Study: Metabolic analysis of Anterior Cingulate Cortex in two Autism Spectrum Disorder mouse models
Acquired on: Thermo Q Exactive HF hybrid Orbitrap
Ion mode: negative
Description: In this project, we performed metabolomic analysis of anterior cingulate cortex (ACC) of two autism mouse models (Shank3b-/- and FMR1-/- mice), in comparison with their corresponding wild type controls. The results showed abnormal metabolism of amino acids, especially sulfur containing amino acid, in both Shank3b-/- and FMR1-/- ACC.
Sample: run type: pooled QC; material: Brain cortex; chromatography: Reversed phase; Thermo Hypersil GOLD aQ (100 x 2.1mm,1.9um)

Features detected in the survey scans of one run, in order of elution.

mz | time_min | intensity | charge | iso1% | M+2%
375.022 | 12.80 | 8.5e4 | - | - | -
325.239 | 12.82 | 9.8e4 | - | - | -
162.932 | 12.82 | 3.1e5 | - | - | -
439.319 | 12.82 | 1.3e5 | - | - | -
281.144 | 12.82 | 1.0e5 | - | - | -
115.916 | 12.83 | 1.6e5 | - | - | -
374.292 | 12.83 | 1.3e5 | - | - | -
241.182 | 12.83 | 3.3e5 | 1 | 17 | -
255.197 | 12.83 | 1.2e5 | - | - | -
343.884 | 12.83 | 8.9e4 | - | - | -
162.044 | 12.84 | 3.9e5 | - | - | -
333.208 | 12.84 | 1.6e5 | 1 | 26 | -
243.197 | 12.84 | 1.2e5 | - | - | -
158.049 | 12.85 | 1.2e5 | - | - | -
314.940 | 12.86 | 4.9e5 | 1 | 14 | 96
318.934 | 12.86 | 1.6e5 | - | - | -
257.213 | 12.86 | 1.1e5 | - | - | -
160.901 | 12.86 | 1.1e5 | - | - | -
315.255 | 12.86 | 9.1e4 | - | - | -
261.186 | 12.86 | 1.2e5 | - | - | -
323.205 | 12.86 | 1.1e5 | - | - | -
341.245 | 12.86 | 8.3e4 | - | - | -
242.851 | 12.87 | 8.6e4 | - | - | -
176.060 | 12.88 | 4.7e5 | - | - | -
330.935 | 12.88 | 8.7e4 | - | - | -
348.901 | 12.88 | 5.2e5 | 1 | 14 | -
303.197 | 12.88 | 1.0e5 | - | - | -
177.056 | 12.89 | 6.7e5 | - | - | -
350.898 | 12.89 | 6.1e5 | 1 | 17 | 48
215.166 | 12.89 | 6.0e5 | 1 | 15 | -
115.899 | 12.89 | 2.8e5 | - | - | -
199.852 | 12.89 | 1.6e5 | - | - | -
267.197 | 12.91 | 2.4e5 | 1 | 16 | -
373.046 | 12.91 | 1.1e5 | 1 | 37 | -
265.031 | 12.92 | 3.8e5 | - | - | -
115.943 | 12.92 | 2.8e5 | - | - | -
383.221 | 12.93 | 1.3e5 | - | - | -
160.973 | 12.93 | 1.3e5 | - | - | -
357.246 | 12.93 | 1.0e5 | - | - | -
439.319 | 12.93 | 1.0e5 | - | - | -
353.180 | 12.93 | 3.4e5 | 1 | 21 | -
115.924 | 12.93 | 2.9e5 | - | - | -
359.224 | 12.94 | 3.1e5 | 1 | 25 | -
375.219 | 12.94 | 1.4e5 | 1 | 25 | -
227.166 | 12.95 | 2.7e5 | 1 | 12 | -
335.224 | 12.95 | 1.0e6 | 1 | 21 | -
359.048 | 12.95 | 3.8e5 | 1 | 21 | 13
115.898 | 12.95 | 2.9e5 | - | - | -
299.027 | 12.96 | 2.4e5 | - | - | -
183.139 | 12.97 | 1.8e5 | - | - | -
160.974 | 12.97 | 1.3e5 | - | - | -
351.219 | 12.97 | 8.7e4 | - | - | -
144.033 | 12.97 | 3.1e5 | - | - | -
311.224 | 13.00 | 6.2e5 | 1 | 21 | -
417.230 | 13.00 | 2.3e5 | 1 | 34 | -
175.063 | 13.00 | 1.3e5 | - | - | -
214.860 | 13.00 | 4.6e5 | - | - | -
222.023 | 13.00 | 1.7e5 | - | - | -
115.925 | 13.01 | 2.0e5 | - | - | -
430.872 | 13.02 | 8.6e4 | - | - | -
243.197 | 13.03 | 2.0e5 | - | - | -
428.875 | 13.03 | 1.2e5 | - | - | -
244.138 | 13.03 | 3.0e5 | 1 | 12 | -
115.942 | 13.04 | 1.9e5 | - | - | -
333.208 | 13.04 | 1.1e5 | - | - | -
283.192 | 13.05 | 7.7e5 | 1 | 18 | -
285.208 | 13.05 | 4.2e5 | 1 | 19 | -
160.900 | 13.05 | 1.3e5 | - | - | -
229.182 | 13.05 | 4.0e5 | 1 | 17 | -
281.213 | 13.05 | 1.8e5 | - | - | -
447.065 | 13.05 | 1.4e5 | 1 | 43 | -
371.067 | 13.06 | 1.8e5 | 1 | 28 | 18
315.197 | 13.06 | 1.4e5 | 1 | 26 | -
115.944 | 13.07 | 3.1e5 | - | - | -
373.203 | 13.07 | 9.9e4 | - | - | -
116.952 | 13.07 | 8.2e4 | - | - | -
217.854 | 13.07 | 1.0e6 | - | - | -
277.145 | 13.07 | 9.8e5 | 1 | 18 | -
278.050 | 13.07 | 1.6e5 | - | - | -
219.176 | 13.07 | 1.1e5 | - | - | -
314.785 | 13.07 | 1.1e5 | - | - | -
115.916 | 13.08 | 1.5e5 | - | - | -
307.159 | 13.08 | 9.5e4 | - | - | -
241.182 | 13.09 | 5.3e5 | 1 | 14 | -
287.224 | 13.09 | 3.4e5 | 1 | 17 | -
313.182 | 13.09 | 1.7e5 | 1 | 21 | -
231.140 | 13.09 | 9.6e4 | - | - | -
115.917 | 13.10 | 1.5e5 | - | - | -
281.143 | 13.10 | 1.1e5 | - | - | -
115.897 | 13.10 | 2.7e5 | 1 | 12 | -
381.082 | 13.11 | 8.5e4 | - | - | -
316.780 | 13.11 | 6.6e5 | 1 | 35 | -
115.924 | 13.11 | 2.8e5 | - | - | -
255.197 | 13.11 | 1.6e5 | - | - | -
309.038 | 13.11 | 1.3e5 | - | - | -
160.901 | 13.12 | 1.1e5 | - | - | -
374.292 | 13.12 | 3.5e5 | 1 | 26 | -
295.229 | 13.13 | 2.1e5 | 1 | 19 | -
448.308 | 13.13 | 1.2e5 | - | - | -
473.220 | 13.13 | 1.1e5 | - | - | -
